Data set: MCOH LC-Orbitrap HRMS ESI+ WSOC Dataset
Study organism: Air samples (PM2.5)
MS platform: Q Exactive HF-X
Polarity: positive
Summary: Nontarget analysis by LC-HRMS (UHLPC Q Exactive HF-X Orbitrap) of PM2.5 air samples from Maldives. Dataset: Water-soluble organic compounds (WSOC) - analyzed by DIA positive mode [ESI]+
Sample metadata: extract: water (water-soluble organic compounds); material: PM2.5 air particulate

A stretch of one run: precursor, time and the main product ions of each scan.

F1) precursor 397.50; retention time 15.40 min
strong (>30%): 59.061
medium (5-30%): 55.055 67.054 69.070 79.059 81.077 91.059 95.090 98.988 105.071

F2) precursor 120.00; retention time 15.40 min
strong (>30%): 55.055 58.065 59.049 59.073 65.039 67.054 79.059 81.077 91.059 98.988

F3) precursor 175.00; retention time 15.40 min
strong (>30%): 55.055 65.039 79.059 81.077 91.059 93.074 95.090 105.071 107.087 119.086

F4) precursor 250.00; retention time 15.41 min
strong (>30%): 218.154
medium (5-30%): 79.059 81.077 91.059 95.090 105.035 115.054 121.101 200.143 219.157

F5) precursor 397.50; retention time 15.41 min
strong (>30%): 59.061
medium (5-30%): 55.055 67.054 69.070 79.059 81.077 91.059 95.090 98.988 105.071

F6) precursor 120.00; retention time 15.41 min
strong (>30%): 55.055 58.065 59.049 59.073 65.039 67.054 79.059 81.077 91.059 98.988

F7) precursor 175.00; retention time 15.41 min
strong (>30%): 55.055 65.039 79.059 81.077 91.059 93.074 95.090 105.071 107.087 119.086

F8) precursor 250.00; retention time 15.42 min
strong (>30%): 218.154
medium (5-30%): 77.041 79.059 81.077 91.059 95.090 105.035 121.101 197.096 200.143

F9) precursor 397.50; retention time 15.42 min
strong (>30%): 59.061
medium (5-30%): 55.055 67.054 69.070 79.059 81.077 91.059 95.090 98.988 105.071

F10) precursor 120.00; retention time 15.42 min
strong (>30%): 55.055 58.065 59.049 59.073 65.039 67.054 79.059 81.077 91.059 98.988

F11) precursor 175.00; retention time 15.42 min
strong (>30%): 55.055 57.070 65.039 81.077 91.059 93.074 95.090 105.071 107.087 119.086

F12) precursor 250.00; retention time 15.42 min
strong (>30%): 91.059 218.154
medium (5-30%): 79.059 81.077 95.090 105.035 115.054 121.101 197.096 200.143
